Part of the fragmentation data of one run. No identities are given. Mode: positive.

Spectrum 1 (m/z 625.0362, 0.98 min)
```text
{289.9424, 2}
{331.9552, 2}
{393.9700, 5}
{413.9782, 4}
{415.9721, 3}
{455.9872, 4}
{475.9947, 4}
{477.9912, 7}
{540.0082, 17}
{541.0082, 4}
{558.0198, 7}
{622.0299, 100}
{623.0320, 37}
```

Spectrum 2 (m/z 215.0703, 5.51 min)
```text
{103.0055, 4}
{129.0714, 3}
{141.0662, 4}
{184.1119, 100}
{185.1122, 9}
{212.1046, 71}
{213.1126, 7}
```

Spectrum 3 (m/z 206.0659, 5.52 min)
```text
{100.9902, 3}
{155.0671, 3}
{156.0756, 4}
{159.0700, 3}
{184.1107, 100}
{185.1158, 14}
```

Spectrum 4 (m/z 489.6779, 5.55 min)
```text
{268.0968, 60}
{269.1003, 11}
{276.0903, 5}
{286.1070, 14}
{287.1119, 3}
{294.1031, 8}
{305.0800, 8}
{314.0863, 36}
{316.0858, 6}
{319.0955, 22}
{328.1020, 58}
{329.1056, 5}
{333.1121, 54}
{334.0973, 13}
{342.1174, 100}
{343.1205, 9}
{360.0735, 4}
{370.0981, 3}
{378.0870, 5}
{388.1062, 18}
{389.1093, 3}
{489.6794, 5}
```

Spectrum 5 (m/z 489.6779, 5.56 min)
```text
{268.0983, 100}
{269.0997, 18}
{276.0930, 10}
{286.1068, 29}
{287.1053, 5}
{294.0991, 17}
{305.0811, 8}
{314.0896, 12}
{316.0830, 12}
{319.0972, 6}
{328.1010, 18}
{333.1130, 17}
{334.0970, 22}
{336.1211, 5}
{342.1165, 20}
{343.1262, 4}
{360.0724, 4}
{370.0973, 5}
{378.0827, 7}
{388.0623, 3}
{388.1077, 24}
{389.1058, 6}
```

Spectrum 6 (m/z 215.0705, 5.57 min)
```text
{184.1120, 85}
{212.1053, 100}
{213.1118, 15}
```

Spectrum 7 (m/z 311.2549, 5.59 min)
```text
{182.1029, 3}
{184.1172, 4}
{212.1085, 20}
{266.0814, 5}
{268.0970, 100}
{284.0910, 4}
{286.1077, 25}
```

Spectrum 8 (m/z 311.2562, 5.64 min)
```text
{184.1090, 6}
{197.0456, 4}
{209.1092, 4}
{212.1116, 16}
{240.0953, 5}
{268.0956, 100}
{286.0742, 6}
{286.1081, 37}
{293.1758, 4}
```

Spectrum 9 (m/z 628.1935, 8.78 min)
```text
{167.0567, 14}
{223.0639, 65}
{224.0630, 11}
{225.0434, 43}
{227.0416, 11}
{266.9972, 8}
{281.0541, 11}
{285.0113, 54}
{286.0098, 19}
{287.0085, 9}
{299.0607, 71}
{300.0629, 18}
{301.0612, 15}
{303.0206, 17}
{355.0698, 100}
{356.0703, 32}
{357.0703, 16}
{359.0276, 32}
{360.0289, 9}
{371.1012, 20}
{372.1023, 8}
{373.0809, 14}
```

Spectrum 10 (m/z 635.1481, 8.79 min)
```text
{299.0554, 6}
{357.0714, 5}
{359.0680, 5}
{633.1485, 100}
{635.1446, 42}
```

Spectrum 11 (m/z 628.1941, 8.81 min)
```text
{167.0553, 12}
{223.0634, 58}
{224.0585, 8}
{225.0471, 49}
{226.0451, 14}
{281.0515, 11}
{285.0110, 53}
{286.0079, 12}
{287.0001, 9}
{299.0613, 56}
{300.0677, 16}
{303.0181, 16}
{355.0675, 100}
{356.0704, 31}
{357.0691, 29}
{359.0270, 21}
{360.0331, 10}
{371.1009, 9}
{372.0956, 9}
{373.0797, 8}
{373.1086, 9}
{429.0862, 10}
```

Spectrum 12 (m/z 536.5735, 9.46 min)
```text
{208.0655, 5}
{225.0467, 6}
{253.0437, 38}
{254.0454, 9}
{256.2623, 6}
{271.0607, 9}
{281.0411, 5}
{281.2975, 15}
{282.2755, 86}
{283.2507, 5}
{283.2764, 18}
{299.3070, 7}
{309.1041, 69}
{310.1143, 9}
{312.3277, 8}
{363.1795, 6}
{365.1243, 8}
{365.1667, 60}
{366.1687, 13}
{421.2269, 14}
{499.2671, 5}
{536.5751, 100}
```

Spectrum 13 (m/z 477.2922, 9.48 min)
```text
{91.0533, 2}
{147.1158, 15}
{148.1252, 3}
{177.0140, 4}
{195.0233, 2}
{251.0487, 2}
{253.0417, 100}
{254.0461, 14}
{271.0592, 3}
{307.1107, 3}
{309.1035, 46}
{310.1056, 6}
{327.1108, 4}
{365.1647, 21}
{366.1671, 4}
```

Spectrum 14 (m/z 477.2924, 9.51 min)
```text
{91.0564, 4}
{147.1139, 18}
{153.0682, 3}
{171.0128, 5}
{177.0148, 4}
{184.8958, 2}
{195.0205, 4}
{211.8519, 2}
{251.0475, 8}
{252.0369, 3}
{253.0423, 100}
{254.0473, 12}
{255.0376, 3}
{271.0479, 5}
{307.0861, 3}
{307.1134, 3}
{309.1043, 49}
{310.1031, 6}
{327.1103, 6}
{365.1655, 23}
{366.1688, 5}
```

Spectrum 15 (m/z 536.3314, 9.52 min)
```text
{147.1166, 10}
{253.0433, 55}
{254.0410, 7}
{271.0504, 9}
{281.2945, 10}
{282.2408, 6}
{282.2760, 70}
{283.2767, 7}
{284.2961, 9}
{299.3100, 17}
{307.1085, 8}
{309.1037, 82}
{310.1127, 14}
{311.1102, 5}
{312.3249, 6}
{327.1126, 18}
{363.1753, 4}
{365.1671, 100}
{366.1726, 13}
{383.1843, 6}
{421.2324, 7}
{494.5677, 6}
```

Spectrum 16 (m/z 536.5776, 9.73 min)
```text
{253.0454, 5}
{281.2970, 10}
{282.2816, 56}
{283.2813, 8}
{284.2936, 9}
{299.2775, 2}
{299.3112, 8}
{307.1125, 5}
{309.1083, 8}
{310.1167, 2}
{312.3286, 5}
{363.1525, 2}
{365.1712, 5}
{494.5687, 3}
{536.5824, 100}
```

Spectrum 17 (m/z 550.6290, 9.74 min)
```text
{296.2518, 10}
{494.0068, 7}
{550.6253, 100}
```

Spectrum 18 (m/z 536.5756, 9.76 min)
```text
{207.0563, 1}
{242.2829, 2}
{253.0470, 6}
{254.0496, 2}
{254.2481, 2}
{281.2945, 9}
{282.2811, 42}
{283.2840, 11}
{284.2902, 2}
{285.2963, 3}
{299.0566, 3}
{299.3094, 10}
{309.1040, 6}
{312.3229, 8}
{313.3340, 3}
{363.1758, 4}
{365.1666, 2}
{494.5663, 2}
{495.5834, 2}
{497.2907, 3}
{536.5802, 100}
```

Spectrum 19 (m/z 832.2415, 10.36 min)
```text
{167.0567, 33}
{168.0603, 8}
{221.0850, 9}
{225.0455, 34}
{239.0959, 78}
{240.0958, 36}
{281.0532, 10}
{285.0101, 12}
{299.0616, 56}
{300.0691, 17}
{301.0599, 8}
{355.0698, 100}
{356.0701, 23}
{357.0641, 11}
{359.0271, 32}
{360.0277, 21}
{361.0320, 8}
{373.0854, 14}
{415.0282, 12}
{418.9948, 14}
{429.0848, 18}
{430.0992, 8}
```

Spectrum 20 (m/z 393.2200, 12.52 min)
```text
{149.0237, 14}
{165.0472, 13}
{175.0055, 8}
{176.9836, 11}
{198.8976, 8}
{217.0282, 11}
{271.1014, 11}
{303.1058, 9}
{305.1266, 9}
{307.1328, 30}
{308.1387, 10}
{309.1021, 8}
{309.1497, 25}
{311.1632, 18}
{312.1760, 13}
{325.1444, 22}
{327.1620, 100}
{328.1711, 23}
{329.1765, 47}
{347.1884, 86}
{348.1913, 16}
{365.1986, 19}
```

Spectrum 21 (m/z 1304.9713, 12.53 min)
```text
{622.0287, 13}
{681.9635, 6}
{683.9495, 14}
{701.8612, 5}
{701.9644, 100}
{702.9506, 17}
{703.9616, 48}
{711.9561, 9}
{904.4094, 4}
{931.1833, 4}
{1304.9543, 8}
```

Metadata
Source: Homo sapiens
Mass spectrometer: maXis
Sample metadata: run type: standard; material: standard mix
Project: S aureus infection biomarkers
Tags: GNPS, Metabolomics, plasma, human
